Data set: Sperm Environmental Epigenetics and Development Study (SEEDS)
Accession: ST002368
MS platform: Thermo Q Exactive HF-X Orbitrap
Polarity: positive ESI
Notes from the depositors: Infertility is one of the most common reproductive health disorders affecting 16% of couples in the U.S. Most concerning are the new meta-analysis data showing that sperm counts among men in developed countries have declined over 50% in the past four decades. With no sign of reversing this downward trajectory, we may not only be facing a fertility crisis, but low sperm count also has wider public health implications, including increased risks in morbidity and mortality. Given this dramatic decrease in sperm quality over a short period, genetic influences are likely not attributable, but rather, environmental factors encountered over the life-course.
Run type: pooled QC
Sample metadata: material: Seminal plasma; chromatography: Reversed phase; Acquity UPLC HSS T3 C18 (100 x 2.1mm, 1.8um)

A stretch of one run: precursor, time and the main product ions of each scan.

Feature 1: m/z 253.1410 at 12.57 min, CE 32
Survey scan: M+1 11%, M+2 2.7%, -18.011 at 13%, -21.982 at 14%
* 253.140 10000
* 98.984 2981
* 84.960 844
* 238.946 533
* 175.005 268
* 221.151 234
* 163.006 173
* 99.081 154
* 97.101 129
* 57.967 124

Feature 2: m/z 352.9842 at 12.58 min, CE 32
* 353.230 10000
* 352.979 97

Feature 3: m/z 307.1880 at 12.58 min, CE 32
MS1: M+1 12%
* 307.192 10000
* 279.128 776
* 84.960 579
* 278.855 428
* 261.121 426
* 222.888 403
* 260.842 402
* 202.876 391
* 302.798 371
* 204.874 312
* 260.899 308
* 293.849 287
* 206.891 274
* 56.966 241

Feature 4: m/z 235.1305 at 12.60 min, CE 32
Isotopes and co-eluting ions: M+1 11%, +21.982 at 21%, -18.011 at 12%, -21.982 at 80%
* 235.130 10000
* 189.043 2002
* 84.960 1814
* 207.054 1593
* 206.927 1415
* 57.070 1218
* 179.106 1201
* 221.074 976
* 188.969 910
* 220.908 890
* 163.027 834
* 140.894 806
* 217.160 789
* 158.906 698
* 100.992 602
* 188.915 576
* 145.017 546
* 130.979 537
* 58.961 484
* 80.947 473
* 129.113 446

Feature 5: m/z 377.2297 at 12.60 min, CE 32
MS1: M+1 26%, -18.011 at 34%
* 377.233 10000
* 359.216 304
* 349.419 167
* 217.148 147

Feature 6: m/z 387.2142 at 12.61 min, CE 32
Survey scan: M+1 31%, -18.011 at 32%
* 387.217 10000
* 355.191 9507
* 285.146 1443
* 373.155 870
* 160.190 696
* 100.866 597
* 203.022 569

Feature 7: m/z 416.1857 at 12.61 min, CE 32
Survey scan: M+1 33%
* 233.139 10000
* 384.158 9430
* 244.042 7993
* 232.137 6725
* 289.202 6241
* 55.025 5327

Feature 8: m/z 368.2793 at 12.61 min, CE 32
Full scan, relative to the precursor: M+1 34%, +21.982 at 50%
* 85.028 10000
* 368.276 6899
* 80.948 2815
* 302.788 2725

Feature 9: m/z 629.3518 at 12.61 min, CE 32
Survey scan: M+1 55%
* 629.352 10000
* 375.201 731
* 207.931 433
* 153.927 418
* 204.125 381
* 53.021 340

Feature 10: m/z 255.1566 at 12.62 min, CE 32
* 84.960 10000
* 222.995 4982
* 213.010 3844
* 208.978 3264
* 223.170 2915
* 164.989 2411
* 241.040 2257
* 139.072 2177
* 194.999 2014
* 238.217 1952
* 241.000 1901
* 227.025 1861
* 226.988 1827
* 240.937 1757
* 98.984 1689
* 196.920 1573
* 225.044 1332
* 209.118 1302
* 80.948 1244
* 190.970 1216
* 146.978 1142
* 203.939 982
* 211.027 928
* 223.062 833
* 183.000 823
* 196.957 793
* 231.020 785
* 183.913 679

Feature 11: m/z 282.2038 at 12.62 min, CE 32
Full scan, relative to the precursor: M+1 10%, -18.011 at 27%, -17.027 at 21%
* 250.178 10000
* 282.206 6172
* 84.959 427

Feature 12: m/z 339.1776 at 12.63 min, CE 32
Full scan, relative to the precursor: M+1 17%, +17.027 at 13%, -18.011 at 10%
* 339.177 10000
* 62.982 478
* 311.048 348
* 220.883 278
* 310.931 261
* 322.950 250
* 202.874 243
* 218.867 207
* 304.942 119
* 163.011 114

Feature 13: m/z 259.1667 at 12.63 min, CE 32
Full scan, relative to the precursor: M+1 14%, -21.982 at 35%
* 259.168 10000
* 212.947 4451
* 84.960 3647
* 168.925 2424
* 213.959 2296
* 245.047 2289
* 218.868 2023
* 230.958 2014
* 203.939 1873
* 185.928 1600
* 215.041 1432
* 231.969 1398
* 244.929 983
* 194.937 724
* 186.937 706
* 213.080 671
* 231.092 643
* 167.918 609
* 139.074 577
* 80.948 521
* 220.883 517
* 127.052 459
* 56.965 450
* 212.871 448
* 218.912 415
* 227.051 414
* 227.984 414
* 113.943 362

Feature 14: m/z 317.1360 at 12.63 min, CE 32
* 299.160 10000
* 84.960 413

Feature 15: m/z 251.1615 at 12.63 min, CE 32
* 98.984 10000
* 173.011 2400
* 161.011 1860
* 206.980 1833
* 188.970 1385
* 236.992 1357
* 174.993 914
* 219.017 909
* 80.948 812
* 99.081 737
* 219.057 618
* 84.959 589
* 218.977 564
* 191.064 545
* 143.001 518
* 139.074 408

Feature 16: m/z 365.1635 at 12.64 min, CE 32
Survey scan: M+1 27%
* 351.149 10000
* 321.138 4490
* 295.087 4370
* 313.095 2321
* 336.935 2018
* 303.128 2015
* 239.022 1943
* 275.097 1594
* 221.013 1177
* 265.074 1154
* 293.105 1149
* 247.066 1035
* 218.868 992
* 257.086 974
* 307.159 753
* 257.031 690
* 339.150 686
* 333.137 657
* 277.075 520
* 202.872 500
* 203.001 497
* 200.858 457
* 259.061 424

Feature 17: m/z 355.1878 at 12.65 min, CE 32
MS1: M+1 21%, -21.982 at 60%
* 355.183 10000
* 337.171 200
* 203.024 100
* 185.011 94

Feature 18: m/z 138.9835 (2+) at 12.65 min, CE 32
* 75.364 10000
* 56.953 8559

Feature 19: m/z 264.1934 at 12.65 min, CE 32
* 264.195 10000
* 84.960 549
* 220.994 405
* 146.974 398
* 232.934 290
* 95.041 235

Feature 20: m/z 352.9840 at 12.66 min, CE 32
* 353.230 10000
* 353.392 79
* 353.433 73
* 353.018 73
* 352.971 52

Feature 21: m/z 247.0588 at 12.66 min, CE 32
* 219.027 10000
* 233.042 8652
* 232.929 4802
* 189.017 4651
* 201.015 4355
* 171.006 3645
* 84.960 3516
* 184.911 3513
* 215.031 3333
* 203.031 2625
* 158.928 2262
* 183.912 1962
* 186.923 1896
* 215.090 1836
* 218.952 1707
* 200.944 1636
* 204.937 1588
* 214.917 1521
* 219.085 1344
* 202.924 1262
* 208.887 1259
* 186.995 933
* 173.014 931
* 205.006 908

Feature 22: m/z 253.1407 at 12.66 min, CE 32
* 98.984 10000
* 253.141 4451
* 84.960 4397
* 238.947 1646
* 163.007 1160
* 175.006 1067
* 197.119 842
* 239.098 753
* 99.081 743
* 221.155 692
* 206.928 541
* 224.933 512
* 176.986 508

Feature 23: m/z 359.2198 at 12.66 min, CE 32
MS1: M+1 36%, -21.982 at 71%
* 359.223 10000
* 277.753 334
* 120.304 298
* 56.644 288
* 51.094 255

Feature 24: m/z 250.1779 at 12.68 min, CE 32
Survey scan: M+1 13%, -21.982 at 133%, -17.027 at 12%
* 98.984 10000
* 173.011 2863
* 221.907 2640
* 174.993 2059
* 203.897 2035
* 145.966 1827
* 80.948 1786
* 81.070 1634
* 99.080 1600
* 100.934 1553
* 232.075 1509
* 206.980 1496
* 161.010 1349
* 152.072 1286
* 89.111 1269

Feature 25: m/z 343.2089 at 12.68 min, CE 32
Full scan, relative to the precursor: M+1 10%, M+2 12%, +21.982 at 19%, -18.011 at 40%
* 343.210 10000
* 311.117 284
* 84.960 185
* 325.215 123
* 329.126 97
* 93.071 52

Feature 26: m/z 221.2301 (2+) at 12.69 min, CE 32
* 163.006 10000
* 175.006 7702
* 129.138 5858
* 84.960 4471
* 161.012 3597
* 112.112 2783
* 144.996 2781
* 161.133 2536
* 207.139 2461
* 203.223 2115
* 118.980 2063
* 99.081 2031
* 90.977 1973
* 160.987 1881
* 193.015 1639
* 57.070 1606
* 95.086 1478
* 93.601 1397
* 161.097 1305
* 207.013 1285
* 83.086 1181
* 179.025 1142
* 71.086 1065
* 109.101 1036
* 119.086 1027
* 172.988 1027
* 189.010 1008
* 206.930 1008

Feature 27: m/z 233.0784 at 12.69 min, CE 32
* 201.045 10000
* 173.049 7681
* 219.029 3137
* 155.038 2732
* 84.960 1938
* 205.011 1810
* 191.059 1555
* 99.081 1104
* 189.016 1061
* 100.991 1030
* 233.077 768
* 186.999 755
* 219.063 688
* 183.034 641
* 56.965 595
* 175.003 465
* 171.007 415

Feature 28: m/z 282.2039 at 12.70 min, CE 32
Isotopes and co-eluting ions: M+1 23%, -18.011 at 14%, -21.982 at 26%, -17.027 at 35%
* 250.178 10000
* 166.095 779
* 253.883 495
* 165.091 490
* 84.960 442

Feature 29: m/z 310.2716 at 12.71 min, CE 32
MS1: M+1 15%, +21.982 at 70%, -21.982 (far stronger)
* 310.272 10000
* 84.960 4155
* 297.065 2664
* 241.038 881
* 208.883 698
* 80.947 507
* 149.061 465
* 296.913 448
* 209.887 371
* 146.975 367
* 190.872 357
* 279.051 349
* 284.880 330
* 102.970 325
* 263.895 291
* 302.789 250
* 176.058 231
* 90.947 230

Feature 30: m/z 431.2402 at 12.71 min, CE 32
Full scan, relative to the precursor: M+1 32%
* 255.209 10000
* 161.134 3232
* 202.157 2561
* 147.120 2470
* 248.163 1990
* 304.223 1860
* 121.099 1800
* 233.137 1796
* 218.060 1436
* 73.945 1380

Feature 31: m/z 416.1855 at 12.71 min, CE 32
* 289.204 10000
* 233.141 9606
* 246.148 8284
* 244.206 6458
* 232.133 5387
* 370.275 3736
* 189.152 3336
* 219.127 2798
* 142.939 2620
* 200.143 1980
* 201.151 1834
* 94.066 1813
* 218.117 1750
* 132.080 1731
* 290.209 1541
* 188.144 1511
* 247.160 1413
* 119.072 1403
* 360.973 1112
* 104.063 1075

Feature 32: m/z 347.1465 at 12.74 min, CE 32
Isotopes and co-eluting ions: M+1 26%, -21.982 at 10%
* 303.159 10000
* 233.070 4427
* 206.928 4368
* 291.080 3885
* 87.044 2858

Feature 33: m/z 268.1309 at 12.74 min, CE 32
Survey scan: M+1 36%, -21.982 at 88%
* 84.959 10000
* 268.130 7931
* 100.076 7892
* 100.945 7823
* 222.900 7474
* 81.005 6855
* 259.187 6211

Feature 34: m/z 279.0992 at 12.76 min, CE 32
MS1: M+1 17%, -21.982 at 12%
* 279.098 10000
* 149.024 2372
* 84.960 1993
* 235.012 822
* 232.926 799
* 233.070 683
* 208.882 607
* 247.014 578
* 216.999 480
* 265.020 477
* 80.948 464
* 214.920 405
* 250.848 357
* 261.186 327
* 201.046 312
* 205.001 300
* 186.991 300
* 149.095 292
* 102.968 220

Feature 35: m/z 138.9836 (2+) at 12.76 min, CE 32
* 125.037 10000
* 103.399 9404
* 98.384 9272
* 63.346 8989
* 222.229 8638
* 126.872 8604
* 263.081 8530
* 100.946 8467
* 58.244 8457
* 259.556 8330
* 264.245 8091
* 114.911 8022
* 80.922 8003
* 212.409 7910
* 165.220 7905
* 53.199 7886
* 110.734 7793
* 182.363 7749
* 115.811 7734
* 123.143 7563
* 131.638 7466
* 213.847 7461
* 252.547 7451
* 134.165 7446
* 118.662 7383
* 106.618 7334
* 58.362 7295
* 54.233 7217

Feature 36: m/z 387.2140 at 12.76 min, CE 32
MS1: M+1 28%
* 387.217 10000
* 355.187 8857
* 285.147 1649
* 192.800 597
* 89.006 570

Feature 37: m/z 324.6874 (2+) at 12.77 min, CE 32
* 297.032 10000
* 85.028 8403
* 202.875 7075
* 220.885 7035
* 296.953 5959
* 290.962 4345
* 218.870 4259
* 308.972 4038
* 309.937 3626
* 314.961 3423
* 324.688 2934
* 278.946 2802
* 307.202 2753
* 144.101 2665
* 162.113 2212
* 81.070 2145
* 315.042 2141
* 121.102 2061
* 235.666 2056
* 219.872 2016
* 201.869 1912
* 279.027 1816
* 95.086 1813
* 80.948 1810
* 135.120 1756
* 67.055 1742
* 145.101 1727
* 236.167 1703

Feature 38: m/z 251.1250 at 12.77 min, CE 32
* 98.984 10000
* 173.012 3898
* 206.979 2655
* 161.010 2387
* 236.993 1820
* 188.970 1586
* 80.948 1420
* 99.081 1194
* 218.979 1066
* 143.001 1055
* 84.960 981
* 174.992 961
* 219.057 958
* 219.018 882
* 191.023 861
* 173.044 810
* 233.148 560
* 135.081 450

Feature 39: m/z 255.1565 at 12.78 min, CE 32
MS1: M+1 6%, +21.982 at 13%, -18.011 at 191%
* 255.158 10000
* 84.960 7271
* 222.995 3374
* 213.010 3176
* 208.978 2798
* 241.004 2598
* 240.938 1826
* 226.988 1650
* 195.000 1526
* 139.073 1509
* 196.918 1329
* 190.968 1224
* 196.957 1144
* 98.984 1135
* 164.989 1126
* 227.027 1094
* 146.978 860
* 225.042 803
* 80.948 754
* 241.048 729
* 168.926 695
* 231.021 672
* 182.996 631
* 211.026 610
* 176.989 606
* 223.063 592
* 212.942 439
* 132.963 426

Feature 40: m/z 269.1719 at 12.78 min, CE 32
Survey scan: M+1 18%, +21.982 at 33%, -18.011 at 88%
* 237.146 10000
* 269.176 8491
* 210.937 1417
* 84.960 1030
* 173.050 837
* 237.090 679
* 222.900 650
* 228.944 598
* 175.045 515
* 240.911 496
* 80.948 457
* 109.101 444
* 95.086 418
* 209.151 407

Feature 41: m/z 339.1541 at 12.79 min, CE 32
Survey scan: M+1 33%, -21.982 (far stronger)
* 339.150 10000
* 311.048 1356
* 220.883 1317
* 202.873 1294
* 322.951 1221
* 304.943 910
* 310.931 851
* 218.868 676
* 230.871 559
* 90.034 536
* 279.035 468

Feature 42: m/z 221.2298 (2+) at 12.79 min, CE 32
* 163.006 10000
* 175.112 8919
* 85.028 7428
* 175.005 7265
* 129.138 4399
* 161.016 3922
* 144.996 3622
* 84.960 3440
* 161.098 2977
* 193.123 2825
* 137.060 2687
* 133.101 2452
* 112.112 2415
* 99.081 2152
* 203.108 2021
* 165.055 2002
* 57.070 1995
* 203.224 1989
* 119.085 1883
* 207.012 1778
* 118.980 1729
* 160.988 1678
* 193.018 1549
* 105.034 1534
* 90.977 1473
* 175.145 1466
* 206.928 1359
* 147.117 1252

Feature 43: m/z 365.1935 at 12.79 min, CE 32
* 351.147 10000
* 333.135 3955
* 336.933 3210
* 218.870 1957
* 318.918 1006
* 80.948 731
* 220.885 706
* 315.127 675
* 202.873 650
* 315.201 633
* 347.251 603
* 337.928 479
* 249.142 470

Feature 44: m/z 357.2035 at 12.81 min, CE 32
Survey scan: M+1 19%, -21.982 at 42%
* 357.204 10000
* 357.408 57

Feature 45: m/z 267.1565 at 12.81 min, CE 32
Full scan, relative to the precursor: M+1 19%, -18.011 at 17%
* 267.155 10000
* 155.032 3066
* 106.963 396
* 209.115 354
* 222.882 350
* 84.960 294
* 222.993 241
* 178.897 239
* 144.143 209

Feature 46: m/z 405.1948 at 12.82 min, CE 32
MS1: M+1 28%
* 391.179 10000
* 373.170 9732
* 291.090 7826
* 387.180 5187
* 273.080 5046
* 355.158 3580
* 183.032 1363
* 303.163 1302
* 56.965 1199
* 165.022 1153
* 321.172 992
* 185.009 645
* 185.047 624
* 305.102 597
* 279.086 565
* 301.146 549
* 197.047 464
* 167.036 463
* 203.018 455
* 177.019 454
* 265.115 426
* 179.036 423

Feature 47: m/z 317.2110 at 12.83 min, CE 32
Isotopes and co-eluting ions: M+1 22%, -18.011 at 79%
* 317.214 10000
* 299.201 8384
* 215.144 3735
* 281.190 3416
* 185.096 2134
* 159.082 1914
* 133.065 1772
* 271.207 1385
* 183.118 1212
* 199.113 1132
* 145.065 1115
* 169.101 1087
* 155.085 1071
* 173.097 1053
* 255.174 1027
* 203.146 1021
* 201.130 995
* 257.191 964
* 263.179 945
* 217.121 878
* 211.110 872
* 143.086 858
* 131.086 832
* 147.081 789
* 167.086 775
* 253.195 773
* 157.101 772
* 129.070 717

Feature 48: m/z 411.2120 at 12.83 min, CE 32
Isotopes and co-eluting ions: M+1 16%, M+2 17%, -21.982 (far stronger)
* 411.207 10000
* 379.186 8682
* 361.178 2015
* 397.200 1361
* 339.190 542
* 297.106 510
* 357.204 403

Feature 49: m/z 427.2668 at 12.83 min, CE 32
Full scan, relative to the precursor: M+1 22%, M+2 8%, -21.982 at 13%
* 427.267 10000
* 324.199 105
* 106.825 104

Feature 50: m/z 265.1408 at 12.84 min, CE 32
* 220.996 10000
* 202.986 6389
* 227.953 6313
* 84.960 5393
* 251.009 4774
* 232.996 4209
* 176.903 2783
* 206.868 2743
* 95.084 2677
* 208.885 2449
* 196.095 2267
* 234.962 2191
* 220.950 1983
* 67.935 1901
* 224.924 1823
* 67.055 1820
* 59.896 1700
* 59.934 1649

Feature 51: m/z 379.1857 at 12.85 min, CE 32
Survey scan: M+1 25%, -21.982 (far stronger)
* 379.183 10000
* 279.095 244
* 339.189 130
* 172.046 111
* 361.166 104
* 135.901 82
* 350.376 73
* 135.877 68
